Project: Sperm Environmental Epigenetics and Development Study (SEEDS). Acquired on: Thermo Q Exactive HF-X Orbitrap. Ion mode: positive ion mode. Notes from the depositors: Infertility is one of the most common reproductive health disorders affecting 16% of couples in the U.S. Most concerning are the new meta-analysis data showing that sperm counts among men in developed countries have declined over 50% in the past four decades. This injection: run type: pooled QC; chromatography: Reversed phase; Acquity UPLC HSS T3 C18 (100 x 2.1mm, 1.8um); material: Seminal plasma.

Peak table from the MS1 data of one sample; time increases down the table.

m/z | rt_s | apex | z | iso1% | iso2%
649.1288 | 571 | 1.2e6 | - | - | -
314.1830 | 571 | 9.8e5 | - | - | -
289.1797 | 572 | 2.8e7 | 1 | 20 | -
269.1899 | 572 | 2.5e7 | - | - | -
213.1274 | 572 | 2.2e7 | - | - | -
263.2005 | 572 | 2.0e7 | 1 | 16 | -
255.1743 | 572 | 2.0e7 | 1 | 19 | -
243.1744 | 572 | 1.8e7 | 1 | 16 | -
775.3948 | 572 | 1.7e7 | - | - | -
145.1013 | 572 | 1.5e7 | - | - | -
423.1465 | 572 | 1.4e7 | - | - | -
201.1274 | 572 | 1.3e7 | - | - | -
95.0856 | 572 | 1.3e7 | - | - | -
225.1638 | 572 | 1.2e7 | - | - | -
171.1169 | 572 | 1.2e7 | - | - | -
173.0962 | 572 | 1.2e7 | - | - | -
187.1118 | 572 | 1.2e7 | - | - | -
203.1067 | 572 | 1.1e7 | - | - | -
149.0962 | 572 | 1.1e7 | - | - | -
105.0700 | 572 | 1.1e7 | - | - | -
207.1016 | 572 | 1.1e7 | - | - | -
143.0857 | 572 | 1.1e7 | - | - | -
185.1326 | 572 | 1.1e7 | - | - | -
347.2217 | 572 | 9.9e6 | - | - | -
215.1067 | 572 | 9.8e6 | - | - | -
217.1224 | 572 | 9.8e6 | - | - | -
161.0962 | 572 | 9.5e6 | - | - | -
169.1013 | 572 | 9.5e6 | - | - | -
117.0700 | 572 | 9.4e6 | - | - | -
97.8005 | 572 | 9.4e6 | - | - | -
157.1013 | 572 | 9.3e6 | - | - | -
233.1172 | 572 | 9.2e6 | - | - | -
119.0857 | 572 | 9.2e6 | - | - | -
253.1586 | 572 | 8.8e6 | - | - | -
227.1794 | 572 | 8.7e6 | - | - | -
87.8025 | 572 | 8.6e6 | - | - | -
185.0962 | 572 | 8.6e6 | - | - | -
251.1794 | 572 | 8.5e6 | - | - | -
159.1169 | 572 | 8.4e6 | - | - | -
219.1016 | 572 | 8.4e6 | - | - | -
155.0856 | 572 | 8.1e6 | - | - | -
759.4301 | 572 | 8.0e6 | - | - | -
255.1379 | 572 | 7.8e6 | - | - | -
791.3664 | 572 | 7.8e6 | 1 | 43 | -
195.1170 | 572 | 7.6e6 | - | - | -
205.1224 | 572 | 7.6e6 | - | - | -
199.1118 | 572 | 7.6e6 | - | - | -
128.0622 | 572 | 7.5e6 | - | - | -
307.1903 | 572 | 7.5e6 | - | - | -
219.1380 | 572 | 7.4e6 | - | - | -
237.1638 | 572 | 7.2e6 | - | - | -
83.2999 | 572 | 7.2e6 | - | - | -
245.1900 | 572 | 7.1e6 | - | - | -
404.1282 | 572 | 6.7e6 | - | - | -
175.1119 | 572 | 6.6e6 | - | - | -
147.0805 | 572 | 6.6e6 | - | - | -
78.7973 | 572 | 6.6e6 | - | - | -
167.1067 | 572 | 6.5e6 | - | - | -
191.1067 | 572 | 6.5e6 | - | - | -
273.1485 | 572 | 6.5e6 | - | - | -
201.0911 | 572 | 6.4e6 | - | - | -
115.0543 | 572 | 6.4e6 | - | - | -
189.1275 | 572 | 6.2e6 | - | - | -
171.0805 | 572 | 6.1e6 | - | - | -
183.1169 | 572 | 6.1e6 | - | - | -
407.1828 | 572 | 6.0e6 | - | - | -
145.0649 | 572 | 5.9e6 | - | - | -
413.1909 | 572 | 5.8e6 | 1 | 19 | -
241.1223 | 572 | 5.7e6 | - | - | -
159.0806 | 572 | 5.7e6 | - | - | -
425.1467 | 572 | 5.7e6 | 1 | 18 | 35
141.0700 | 572 | 5.7e6 | - | - | -
107.0492 | 572 | 5.6e6 | - | - | -
133.1013 | 572 | 5.6e6 | - | - | -
121.1013 | 572 | 5.6e6 | - | - | -
97.8015 | 572 | 5.4e6 | - | - | -
121.0649 | 572 | 5.4e6 | - | - | -
133.0649 | 572 | 5.3e6 | - | - | -
147.1169 | 572 | 5.2e6 | - | - | -
135.0805 | 572 | 5.2e6 | - | - | -
207.1380 | 572 | 5.2e6 | - | - | -
107.0856 | 572 | 5.2e6 | - | - | -
305.2110 | 572 | 5.1e6 | - | - | -
87.8034 | 572 | 5.1e6 | - | - | -
81.0700 | 572 | 5.1e6 | - | - | -
405.1364 | 572 | 5.0e6 | - | - | -
181.1012 | 572 | 5.0e6 | - | - | -
235.1330 | 572 | 4.9e6 | - | - | -
229.1224 | 572 | 4.8e6 | - | - | -
94.0414 | 572 | 4.8e6 | - | - | -
239.1430 | 572 | 4.7e6 | - | - | -
249.1485 | 572 | 4.5e6 | - | - | -
157.0649 | 572 | 4.4e6 | - | - | -
83.3007 | 572 | 4.2e6 | - | - | -
131.0493 | 572 | 4.2e6 | - | - | -
93.0700 | 572 | 3.9e6 | - | - | -
123.0805 | 572 | 3.9e6 | - | - | -
109.0649 | 572 | 3.9e6 | - | - | -
181.1223 | 572 | 3.9e6 | - | - | -
203.1431 | 572 | 3.8e6 | - | - | -
257.1535 | 572 | 3.7e6 | - | - | -
215.1431 | 572 | 3.6e6 | - | - | -
163.1118 | 572 | 3.6e6 | - | - | -
233.1536 | 572 | 3.4e6 | - | - | -
197.1325 | 572 | 3.4e6 | - | - | -
173.1326 | 572 | 3.1e6 | - | - | -
161.1326 | 572 | 3.0e6 | - | - | -
179.1067 | 572 | 2.9e6 | - | - | -
211.1117 | 572 | 2.8e6 | - | - | -
247.1329 | 572 | 2.7e6 | - | - | -
211.1482 | 572 | 2.7e6 | - | - | -
167.0856 | 572 | 2.6e6 | - | - | -
221.1172 | 572 | 2.6e6 | - | - | -
135.1169 | 572 | 2.6e6 | - | - | -
199.1482 | 572 | 2.5e6 | - | - | -
187.1482 | 572 | 2.4e6 | - | - | -
251.1274 | 572 | 2.2e6 | - | - | -
111.0805 | 572 | 2.1e6 | - | - | -
395.1810 | 572 | 2.0e6 | - | - | -
95.0492 | 572 | 2.0e6 | - | - | -
137.0962 | 572 | 1.9e6 | - | - | -
153.0701 | 572 | 1.9e6 | - | - | -
225.1121 | 572 | 1.8e6 | - | - | -
193.0847 | 572 | 1.8e6 | - | - | -
386.1170 | 572 | 1.8e6 | - | - | -
221.1537 | 572 | 1.8e6 | - | - | -
163.0754 | 572 | 1.7e6 | - | - | -
193.1224 | 572 | 1.7e6 | - | - | -
422.1388 | 572 | 1.7e6 | - | - | -
365.2319 | 572 | 1.6e6 | - | - | -
379.1958 | 572 | 1.5e6 | - | - | -
375.2354 | 572 | 1.4e6 | - | - | -
85.0648 | 572 | 1.3e6 | - | - | -
153.0911 | 572 | 1.2e6 | - | - | -
125.0962 | 572 | 1.2e6 | - | - | -
285.1849 | 572 | 1.1e6 | - | - | -
395.2404 | 573 | 5.9e6 | - | - | -
422.1489 | 573 | 1.9e6 | - | - | -
436.1546 | 573 | 1.5e6 | - | - | -
389.1641 | 573 | 1.2e6 | - | - | -
247.1692 | 575 | 1.4e6 | - | - | -
409.1898 | 576 | 2.2e7 | 1 | 22 | -
289.2161 | 576 | 1.0e7 | - | - | -
275.2005 | 576 | 8.8e6 | - | - | -
415.2066 | 576 | 4.5e6 | - | - | -
271.2055 | 576 | 4.4e6 | - | - | -
281.1899 | 576 | 4.1e6 | - | - | -
291.1953 | 576 | 3.9e6 | - | - | -
427.1622 | 576 | 3.8e6 | - | - | -
424.1515 | 576 | 3.3e6 | - | - | -
195.0993 | 576 | 3.1e6 | - | - | -
461.2146 | 576 | 2.2e6 | - | - | -
407.1525 | 576 | 2.0e6 | - | - | -
426.1655 | 576 | 1.8e6 | - | - | -
259.1692 | 576 | 1.7e6 | - | - | -
421.2221 | 576 | 1.4e6 | - | - | -
403.2096 | 576 | 1.1e6 | - | - | -
166.9849 | 577 | 2.4e7 | 1 | 3 | -
371.1828 | 577 | 9.9e6 | 1 | 20 | -
349.2008 | 577 | 8.8e6 | 1 | 22 | -
165.0889 | 577 | 1.4e6 | - | - | -
378.2638 | 579 | 2.4e7 | 1 | 24 | -
118.1227 | 579 | 2.4e7 | - | - | -
196.0030 | 579 | 2.3e7 | 1 | 4 | -
173.0289 | 579 | 2.2e7 | 1 | 4 | -
132.9584 | 579 | 1.7e7 | 1 | 2 | -
182.0237 | 579 | 9.1e6 | 1 | 4 | -
134.9965 | 579 | 8.5e6 | - | - | -
127.0347 | 579 | 6.1e6 | - | - | -
181.0384 | 579 | 5.9e6 | - | - | -
155.0296 | 579 | 4.6e6 | - | - | -
122.9750 | 579 | 4.4e6 | - | - | -
162.9892 | 579 | 3.9e6 | - | - | -
149.9975 | 579 | 3.9e6 | - | - | -
161.0122 | 579 | 2.6e6 | - | - | -
150.0156 | 579 | 2.4e6 | - | - | -
171.0335 | 579 | 2.3e6 | - | - | -
168.0080 | 579 | 1.7e6 | - | - | -
245.9853 | 579 | 1.4e6 | - | - | -
158.9642 | 579 | 1.1e6 | - | - | -
130.9796 | 579 | 1.1e6 | - | - | -
365.1932 | 579 | 1.1e6 | - | - | -
84.9597 | 580 | 8.3e6 | - | - | -
136.9897 | 580 | 6.0e6 | - | - | -
129.0304 | 580 | 4.7e6 | - | - | -
125.0391 | 580 | 3.6e6 | - | - | -
154.9558 | 580 | 2.8e6 | - | - | -
484.3271 | 580 | 1.8e6 | - | - | -
155.1068 | 582 | 1.7e6 | - | - | -
237.1097 | 582 | 1.1e6 | - | - | -
463.3169 | 585 | 2.4e6 | - | - | -
409.1897 | 586 | 2.5e7 | 1 | 20 | -
281.1899 | 586 | 2.3e7 | - | - | -
380.2794 | 586 | 2.3e7 | - | - | -
255.1742 | 586 | 1.1e7 | - | - | -
263.2005 | 586 | 9.2e6 | - | - | -
415.2067 | 586 | 9.2e6 | 1 | 21 | -
425.1619 | 586 | 7.8e6 | - | - | -
334.1224 | 586 | 6.9e6 | 1 | 23 | -
291.1953 | 586 | 6.6e6 | - | - | -
91.0543 | 586 | 5.5e6 | - | - | -
261.1848 | 586 | 5.4e6 | - | - | -
205.1223 | 586 | 5.4e6 | - | - | -
407.1517 | 586 | 5.4e6 | - | - | -
131.0857 | 586 | 5.3e6 | - | - | -
219.1380 | 586 | 5.2e6 | - | - | -
145.1013 | 586 | 5.1e6 | - | - | -
171.1169 | 586 | 5.1e6 | - | - | -
129.0700 | 586 | 5.0e6 | - | - | -
203.1066 | 586 | 5.0e6 | - | - | -
81.0699 | 586 | 4.9e6 | - | - | -
217.1223 | 586 | 4.9e6 | - | - | -
187.1118 | 586 | 4.8e6 | - | - | -
259.1692 | 586 | 4.7e6 | - | - | -
95.0856 | 586 | 4.3e6 | - | - | -
105.0700 | 586 | 3.8e6 | - | - | -
117.0700 | 586 | 3.6e6 | - | - | -
157.1013 | 586 | 3.5e6 | - | - | -
201.1274 | 586 | 3.3e6 | - | - | -
441.2159 | 586 | 3.2e6 | - | - | -
143.0856 | 586 | 3.0e6 | - | - | -
159.1169 | 586 | 2.8e6 | - | - | -
185.0962 | 586 | 2.8e6 | - | - | -
199.1118 | 586 | 2.7e6 | - | - | -
215.1430 | 586 | 2.7e6 | - | - | -
257.1535 | 586 | 2.6e6 | - | - | -
185.1326 | 586 | 2.6e6 | - | - | -
169.1013 | 586 | 2.4e6 | - | - | -
155.0856 | 586 | 2.2e6 | - | - | -
119.0856 | 586 | 2.1e6 | - | - | -
115.0543 | 586 | 2.1e6 | - | - | -
233.1536 | 586 | 2.1e6 | - | - | -
128.0622 | 586 | 2.0e6 | - | - | -
245.1900 | 586 | 2.0e6 | - | - | -
193.1222 | 586 | 1.9e6 | - | - | -
173.1326 | 586 | 1.9e6 | - | - | -
141.0700 | 586 | 1.9e6 | - | - | -
465.3324 | 586 | 1.8e6 | - | - | -
93.0700 | 586 | 1.8e6 | - | - | -
133.1013 | 586 | 1.7e6 | - | - | -
161.0961 | 586 | 1.7e6 | - | - | -
375.2144 | 586 | 1.7e6 | - | - | -
231.1379 | 586 | 1.7e6 | - | - | -
213.1274 | 586 | 1.5e6 | - | - | -
864.2330 | 586 | 1.5e6 | - | - | -
173.0962 | 586 | 1.4e6 | - | - | -
229.1223 | 586 | 1.4e6 | - | - | -
149.0962 | 586 | 1.3e6 | - | - | -
227.1794 | 586 | 1.3e6 | - | - | -
221.1170 | 586 | 1.2e6 | - | - | -
181.1223 | 586 | 1.1e6 | - | - | -
167.1067 | 586 | 1.0e6 | - | - | -
183.0993 | 586 | 9.4e5 | - | - | -
466.3163 | 587 | 1.6e7 | 1 | 28 | -
297.1848 | 587 | 1.4e7 | 1 | 23 | -
464.3008 | 587 | 1.4e7 | 1 | 27 | -
407.1741 | 587 | 7.0e6 | 1 | 23 | -
488.2984 | 587 | 2.5e6 | - | - | -
209.1148 | 587 | 2.3e6 | - | - | -
423.1466 | 587 | 2.3e6 | - | - | -
271.1691 | 587 | 2.2e6 | - | - | -
287.2005 | 587 | 2.1e6 | - | - | -
404.1280 | 587 | 2.1e6 | - | - | -
289.1797 | 587 | 2.0e6 | - | - | -
279.1742 | 587 | 2.0e6 | - | - | -
413.1910 | 587 | 1.9e6 | - | - | -
243.1743 | 587 | 1.8e6 | - | - | -
425.1468 | 587 | 1.4e6 | - | - | -
269.1899 | 587 | 1.3e6 | - | - | -
189.0911 | 587 | 1.3e6 | - | - | -
864.0327 | 587 | 1.2e6 | - | - | -
863.8324 | 587 | 1.2e6 | - | - | -
405.1365 | 587 | 1.1e6 | - | - | -
238.1413 | 589 | 3.4e6 | - | - | -
223.0941 | 589 | 9.9e5 | - | - | -
134.9966 | 590 | 8.1e6 | - | - | -
163.9876 | 590 | 6.7e6 | 1 | 5 | -
199.0112 | 590 | 3.8e6 | - | - | -
167.9828 | 590 | 1.3e6 | - | - | -
380.2795 | 593 | 3.7e6 | - | - | -
140.0764 | 593 | 2.9e6 | - | - | -
498.2853 | 593 | 1.5e6 | - | - | -
103.9781 | 593 | 1.2e6 | - | - | -
464.3009 | 596 | 1.5e7 | 1 | 24 | -
466.3165 | 596 | 5.4e6 | 1 | 38 | -
91.0543 | 597 | 2.2e7 | - | - | -
779.4261 | 597 | 2.0e7 | - | - | -
105.0700 | 597 | 1.6e7 | - | - | -
145.1013 | 597 | 1.5e7 | - | - | -
257.1899 | 597 | 1.5e7 | - | - | -
425.1622 | 597 | 1.5e7 | 1 | 20 | 54
265.2162 | 597 | 1.4e7 | - | - | -
201.1275 | 597 | 1.4e7 | - | - | -
259.1692 | 597 | 1.4e7 | - | - | -
147.1170 | 597 | 1.3e7 | - | - | -
245.1900 | 597 | 1.2e7 | - | - | -
219.1380 | 597 | 1.2e7 | - | - | -
131.0857 | 597 | 1.2e7 | - | - | -
159.1169 | 597 | 1.2e7 | - | - | -
175.1119 | 597 | 1.2e7 | - | - | -
121.1013 | 597 | 1.1e7 | - | - | -
331.2268 | 597 | 1.1e7 | - | - | -
257.1536 | 597 | 1.1e7 | - | - | -
98.3044 | 597 | 1.0e7 | - | - | -
500.3009 | 597 | 9.9e6 | - | - | -
117.0700 | 597 | 9.5e6 | - | - | -
189.1275 | 597 | 9.2e6 | - | - | -
119.0857 | 597 | 9.1e6 | - | - | -
171.1169 | 597 | 9.0e6 | - | - | -
143.0857 | 597 | 8.9e6 | - | - | -
275.1641 | 597 | 8.9e6 | - | - | -
406.1438 | 597 | 8.7e6 | - | - | -
129.0700 | 597 | 8.4e6 | - | - | -
217.1224 | 597 | 8.2e6 | - | - | -
163.1118 | 597 | 7.7e6 | - | - | -
233.1537 | 597 | 7.5e6 | - | - | -
235.1329 | 597 | 7.4e6 | - | - | -
79.3012 | 597 | 7.4e6 | - | - | -
205.1224 | 597 | 7.2e6 | - | - | -
95.0856 | 597 | 7.0e6 | - | - | -
107.0856 | 597 | 7.0e6 | - | - | -
253.1951 | 597 | 7.0e6 | - | - | -
157.1013 | 597 | 6.9e6 | - | - | -
409.1985 | 597 | 6.8e6 | - | - | -
309.2061 | 597 | 6.7e6 | - | - | -
183.1170 | 597 | 6.7e6 | - | - | -
88.3064 | 597 | 6.6e6 | - | - | -
221.1537 | 597 | 6.6e6 | - | - | -
83.8038 | 597 | 6.5e6 | - | - | -
107.0492 | 597 | 6.4e6 | - | - | -
94.0414 | 597 | 6.4e6 | - | - | -
207.1381 | 597 | 6.4e6 | - | - | -
98.3054 | 597 | 6.3e6 | - | - | -
187.1118 | 597 | 6.2e6 | - | - | -
133.1013 | 597 | 6.2e6 | - | - | -
367.2480 | 597 | 6.0e6 | - | - | -
407.1522 | 597 | 5.8e6 | 1 | 23 | -
415.2066 | 597 | 5.8e6 | - | - | -
128.0622 | 597 | 5.7e6 | - | - | -
109.0649 | 597 | 5.7e6 | - | - | -
173.1326 | 597 | 5.5e6 | - | - | -
255.1743 | 597 | 5.4e6 | - | - | -
191.1067 | 597 | 5.4e6 | - | - | -
93.0700 | 597 | 5.2e6 | - | - | -
185.1326 | 597 | 5.1e6 | - | - | -
293.2110 | 597 | 4.7e6 | - | - | -
203.1432 | 597 | 4.7e6 | - | - | -
147.0805 | 597 | 4.7e6 | - | - | -
193.1224 | 597 | 4.5e6 | - | - | -
115.0544 | 597 | 4.5e6 | - | - | -
227.1794 | 597 | 4.4e6 | - | - | -
133.0649 | 597 | 4.3e6 | - | - | -
109.1013 | 597 | 4.2e6 | - | - | -
197.1326 | 597 | 4.2e6 | - | - | -
121.0649 | 597 | 4.1e6 | - | - | -
424.1544 | 597 | 4.1e6 | - | - | -
239.1795 | 597 | 4.1e6 | - | - | -
155.0857 | 597 | 3.9e6 | - | - | -
177.1275 | 597 | 3.9e6 | - | - | -
145.0649 | 597 | 3.9e6 | - | - | -
372.2059 | 597 | 3.8e6 | - | - | -
135.1169 | 597 | 3.8e6 | - | - | -
81.0700 | 597 | 3.7e6 | - | - | -
209.1171 | 597 | 3.7e6 | - | - | -
173.0962 | 597 | 3.7e6 | - | - | -
141.0700 | 597 | 3.7e6 | - | - | -
247.2057 | 597 | 3.6e6 | - | - | -
287.2006 | 597 | 3.6e6 | - | - | -
161.0962 | 597 | 3.5e6 | - | - | -
199.1118 | 597 | 3.5e6 | - | - | -
169.1013 | 597 | 3.4e6 | - | - | -
85.0649 | 597 | 3.1e6 | - | - | -
215.1432 | 597 | 3.0e6 | - | - | -
231.1380 | 597 | 2.9e6 | - | - | -
187.1482 | 597 | 2.9e6 | - | - | -
159.0806 | 597 | 2.9e6 | - | - | -
135.0806 | 597 | 2.8e6 | - | - | -
191.1431 | 597 | 2.8e6 | - | - | -
165.1275 | 597 | 2.7e6 | - | - | -
429.1579 | 597 | 2.7e6 | - | - | -
195.1381 | 597 | 2.7e6 | - | - | -
149.0962 | 597 | 2.6e6 | - | - | -
161.1326 | 597 | 2.5e6 | - | - | -
424.1648 | 597 | 2.4e6 | - | - | -
388.1331 | 597 | 2.2e6 | - | - | -
397.1966 | 597 | 2.2e6 | - | - | -
123.0806 | 597 | 2.0e6 | - | - | -
466.1656 | 597 | 2.0e6 | - | - | -
217.1587 | 597 | 2.0e6 | - | - | -
203.1067 | 597 | 2.0e6 | - | - | -
95.0492 | 597 | 1.9e6 | - | - | -
153.0910 | 597 | 1.8e6 | - | - | -
235.1693 | 597 | 1.7e6 | - | - | -
125.0963 | 597 | 1.7e6 | - | - | -
223.1324 | 597 | 1.6e6 | - | - | -
111.0805 | 597 | 1.6e6 | - | - | -
221.1169 | 597 | 1.5e6 | - | - | -
379.1858 | 597 | 1.4e6 | - | - | -
213.1275 | 597 | 1.4e6 | - | - | -
438.1700 | 597 | 1.3e6 | - | - | -
